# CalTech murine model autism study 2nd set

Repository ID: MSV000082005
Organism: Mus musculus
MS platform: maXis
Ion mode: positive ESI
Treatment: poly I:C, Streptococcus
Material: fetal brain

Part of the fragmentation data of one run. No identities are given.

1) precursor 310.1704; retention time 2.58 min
strong (>30%): 310.1697 138.0229 198.0439
weak (<5%): 120.0137 199.0475 180.0375 139.0248 140.0170

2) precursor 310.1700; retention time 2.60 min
strong (>30%): 310.1700 198.0441 138.0244
medium (5-30%): 139.0290 124.0845 132.9126 251.1169 231.0032 137.0080 266.1945

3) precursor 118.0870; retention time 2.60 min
strong (>30%): 118.0867
medium (5-30%): 118.0615 118.1239
weak (<5%): 117.0178 117.9822

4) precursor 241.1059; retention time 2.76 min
strong (>30%): 241.1062
medium (5-30%): 205.0178 138.1330 184.0526 216.0007 223.1743 134.0629 215.0562
weak (<5%): 237.1667

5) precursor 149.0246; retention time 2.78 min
strong (>30%): 149.0242
medium (5-30%): 130.0491 105.0346 121.0282 130.0860 132.1008 131.9994
weak (<5%): 84.0446

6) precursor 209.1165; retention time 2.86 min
strong (>30%): 209.1178
medium (5-30%): 143.9916 174.0878 125.0101 169.0006 166.9748 195.0474 167.0375 139.0435 183.0188

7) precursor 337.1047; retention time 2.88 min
strong (>30%): 337.1072 279.0918
medium (5-30%): 137.0477 335.1915 261.2136 265.1075 265.0724 97.0765 200.0698 249.1438

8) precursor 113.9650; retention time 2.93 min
strong (>30%): 108.0113 113.9666 90.9484 101.0162
medium (5-30%): 100.9440 111.0147

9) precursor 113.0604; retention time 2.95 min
strong (>30%): 113.0593
medium (5-30%): 90.9505 110.5138
weak (<5%): 109.5130

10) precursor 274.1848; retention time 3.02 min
strong (>30%): 274.1858
medium (5-30%): 170.1918 228.1735 255.0785 101.0418 234.9687 171.1875 176.0311 256.1313 189.1358

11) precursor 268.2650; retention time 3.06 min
strong (>30%): 268.2658
medium (5-30%): 233.1097 160.1135 86.0561 209.1384 109.1022 133.0644 147.1145 156.9349 191.0565

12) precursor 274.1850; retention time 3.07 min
strong (>30%): 274.1840 170.1927
medium (5-30%): 133.0643 228.1779 257.1624 263.2978 263.7918 253.0769 211.1485 109.1016

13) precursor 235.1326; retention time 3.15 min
strong (>30%): 235.1317
medium (5-30%): 221.1171 216.0977 214.9669 179.9740 188.9541 192.9871 137.0164 129.1371 202.9880

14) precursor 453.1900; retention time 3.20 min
strong (>30%): 453.1859
medium (5-30%): 309.2358 328.0259 450.2455 303.1826 411.1356 166.0634
weak (<5%): 130.0502 188.9212 378.1283

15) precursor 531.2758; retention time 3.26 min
strong (>30%): 119.0863
medium (5-30%): 531.2748 263.1286 133.0661 120.0895 397.2017
weak (<5%): 135.0815 118.0861 411.1840 129.0553

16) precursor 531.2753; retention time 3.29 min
strong (>30%): 119.0864 531.2743
medium (5-30%): 263.1303 133.0661 120.0897 118.0865 397.2032
weak (<5%): 135.0804 235.1487 411.1825

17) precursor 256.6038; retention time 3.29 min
strong (>30%): 135.0826
medium (5-30%): 177.0396 254.1009 107.0863 245.1035 169.0547 168.0221 239.2140 128.0641 215.0562

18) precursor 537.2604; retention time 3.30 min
strong (>30%): 123.0568 119.0860 415.2141 135.0804
medium (5-30%): 416.2137 281.1426 120.0912 133.0641
weak (<5%): 184.0739 121.0937

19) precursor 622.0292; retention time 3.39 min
strong (>30%): 622.0326
medium (5-30%): 540.0154 310.1791 245.9361 247.9330 310.1358
weak (<5%): 332.3231 246.9188 294.9261 184.0728

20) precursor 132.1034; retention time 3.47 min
strong (>30%): 132.1009 86.0975
medium (5-30%): 86.0267 100.0341 113.9653

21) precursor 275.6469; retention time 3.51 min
strong (>30%): 240.9606 273.0109 252.9495 84.9670 152.9061 206.9348 118.9249 240.0526 200.1425 185.1123

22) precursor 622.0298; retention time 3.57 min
strong (>30%): 622.0280
medium (5-30%): 361.2741 413.9726 247.9340 331.9586 104.1143
weak (<5%): 335.0746 540.0084 287.9440 310.1671

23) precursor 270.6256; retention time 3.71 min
strong (>30%): 252.0070 246.9934 154.9436 118.9196 210.9730 240.1401 228.9848 254.0883 167.1173 228.2336

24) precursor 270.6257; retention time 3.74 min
strong (>30%): 241.1438 136.9325 189.0049 251.9515 228.9848 155.1464 219.2032 251.0561 118.9218 107.0869

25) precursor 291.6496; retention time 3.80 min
strong (>30%): 184.0745 104.1068 190.9694 154.9450 149.0122 178.0949 266.9779 226.0127 159.0843 131.0076

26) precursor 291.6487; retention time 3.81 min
strong (>30%): 185.0776 272.0405 238.9617 157.9854 167.0433 233.0440 281.1437 253.0570 149.0110 184.0732

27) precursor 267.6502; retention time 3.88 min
strong (>30%): 240.1040 184.0740
medium (5-30%): 244.0906 139.0314 240.1339 137.0431 162.9582 245.0928 254.1011 182.9966

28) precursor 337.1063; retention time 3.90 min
strong (>30%): 337.1053
medium (5-30%): 290.9782 249.0221 244.0889 99.0448 172.0181 279.2277 139.0379 227.1086 158.0275

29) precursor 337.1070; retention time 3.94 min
strong (>30%): 337.1065
medium (5-30%): 279.2333 259.1699 314.8551 120.0801 146.0279 280.2305 318.9851 179.1089 332.6951

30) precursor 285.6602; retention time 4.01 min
strong (>30%): 277.1585 198.9700 184.0766 136.9318 254.9950 240.1171 228.9832 244.2599 184.1128
medium (5-30%): 172.9546

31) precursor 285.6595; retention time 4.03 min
strong (>30%): 184.0771 104.1113 228.9814 167.0487 277.1489
medium (5-30%): 158.0377 244.2751 277.3385 172.9179 216.9823

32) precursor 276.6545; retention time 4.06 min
strong (>30%): 104.1073 240.1148 113.1347 184.0768 196.2179 274.0187 221.1123 136.9328 221.9875 112.9894

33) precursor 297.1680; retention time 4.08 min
strong (>30%): 277.1504 257.1522 294.1092 274.0097 255.9997 295.1739 252.1173 154.9414 137.1356 239.2373

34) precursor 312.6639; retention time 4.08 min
strong (>30%): 255.2320 167.0478 277.1594 240.1025 293.1799 297.1641 286.1634 184.0717 296.2927 162.9339

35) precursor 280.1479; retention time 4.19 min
strong (>30%): 190.9636 228.9780 136.9309 172.9511 154.9458 118.9193 194.9492 173.9578 178.9273 179.0390

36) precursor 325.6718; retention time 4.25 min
strong (>30%): 290.1639 109.1025 131.0084 276.8612 184.0717
medium (5-30%): 162.9446 167.0389 243.2094 280.3463 281.1512

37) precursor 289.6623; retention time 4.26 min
strong (>30%): 240.1016 256.0047 184.0715 214.9398 109.1000 148.1159
medium (5-30%): 97.1038 104.1044 281.1486 261.7463

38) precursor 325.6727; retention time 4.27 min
strong (>30%): 290.1653 184.0757
medium (5-30%): 154.9416 301.1757 240.1012 158.0445 281.3333 262.1559 265.1353 302.1708

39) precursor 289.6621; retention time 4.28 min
strong (>30%): 240.0995 184.0748 256.0062 148.1120 125.0001 272.2050 188.9230 83.0846
medium (5-30%): 146.0965 127.1100

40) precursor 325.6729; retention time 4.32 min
strong (>30%): 290.1647 184.0723 180.9593 240.0980 303.2054 186.0395 197.1344 172.9518 109.1037 275.0930

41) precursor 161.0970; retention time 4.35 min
strong (>30%): 161.0992
medium (5-30%): 149.0609 133.1013 134.0317 147.9851 121.0695 118.0792 129.0641 147.0743 145.9859

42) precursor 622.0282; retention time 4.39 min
strong (>30%): 622.0302
medium (5-30%): 184.0758 540.0187 331.9558 620.3937 287.9481 619.3796
weak (<5%): 619.3075 413.9840 558.0317

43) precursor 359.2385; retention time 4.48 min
strong (>30%): 359.2421 256.2122
medium (5-30%): 341.2485 130.0521 155.1078 355.0350 269.0111 330.0781 165.0055 341.0880

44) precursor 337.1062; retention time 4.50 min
strong (>30%): 337.1047 281.2462
medium (5-30%): 303.9888 203.1481 215.0998 326.7384 80.9494 316.6858 302.9383 167.0723

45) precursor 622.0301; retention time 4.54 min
strong (>30%): 622.0298
medium (5-30%): 283.0170 341.3036 349.9595 619.3647 184.0695 558.0145 269.9534 289.9409 539.9997

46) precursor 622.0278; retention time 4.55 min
strong (>30%): 622.0297
medium (5-30%): 540.0029 283.0178 341.3050 455.9893 184.0766 302.0475 390.0191 547.9750
weak (<5%): 620.3822

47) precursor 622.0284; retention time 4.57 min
strong (>30%): 622.0309
medium (5-30%): 283.0156 342.3109 246.9233 620.3457 540.0277 558.0181 215.1371 477.9879 331.9519

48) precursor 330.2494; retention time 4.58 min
strong (>30%): 330.2462 226.2523
medium (5-30%): 154.9429 227.2624 284.2366 286.8860 268.1974 97.1058 247.1302 239.9922

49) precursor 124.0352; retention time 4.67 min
strong (>30%): 84.9615 80.0493

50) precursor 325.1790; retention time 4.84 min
strong (>30%): 325.1775 292.1393
medium (5-30%): 154.9434 88.0404 210.9678 323.2635 136.9280 286.0039 190.9644 228.9785

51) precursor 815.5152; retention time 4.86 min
strong (>30%): 815.5142
medium (5-30%): 811.5604 419.1827
weak (<5%): 812.5612 133.0879 813.5502 729.4044 291.2333 199.0930 461.2670

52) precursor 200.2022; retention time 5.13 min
strong (>30%): 200.1996
medium (5-30%): 83.0863 173.1355 185.1140 197.1379 131.0878 158.9614 174.1311 183.0248 174.9830

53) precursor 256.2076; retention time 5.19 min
strong (>30%): 256.2091 254.1909
medium (5-30%): 163.1530 226.1602 173.1316 213.1501 174.1392 164.9890 185.1350 234.0988

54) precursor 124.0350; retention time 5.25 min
strong (>30%): 124.0372 101.0307 84.9610 115.9630
medium (5-30%): 108.0478

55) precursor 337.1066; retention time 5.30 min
strong (>30%): 337.1093
medium (5-30%): 249.9902 312.7823 326.9443 209.0302 313.2034 121.9935 314.1047 335.2243 193.0787

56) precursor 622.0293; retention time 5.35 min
strong (>30%): 622.0280
medium (5-30%): 540.0148 477.9807 329.9622 244.0927
weak (<5%): 184.0679 107.0803 370.9715 208.9673 271.3289

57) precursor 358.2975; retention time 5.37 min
strong (>30%): 120.0673 358.3002 102.0588
medium (5-30%): 104.0547 325.9796 356.2348 197.0822 85.1012 198.0799 258.0167

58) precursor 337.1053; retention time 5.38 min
strong (>30%): 337.1051
medium (5-30%): 335.2172 197.0566 299.6816 308.1367 269.0380 278.2439 230.9894 192.0134 288.1244

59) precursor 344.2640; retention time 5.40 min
strong (>30%): 344.2658
medium (5-30%): 342.3413 283.2645 101.0455 324.2827 329.9606 241.9742 145.0528 240.2689 327.2284

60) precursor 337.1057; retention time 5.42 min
strong (>30%): 337.1030
medium (5-30%): 157.0408 307.2008 300.2032 217.1892 230.9742 151.0735 295.2351 320.2925 157.0973
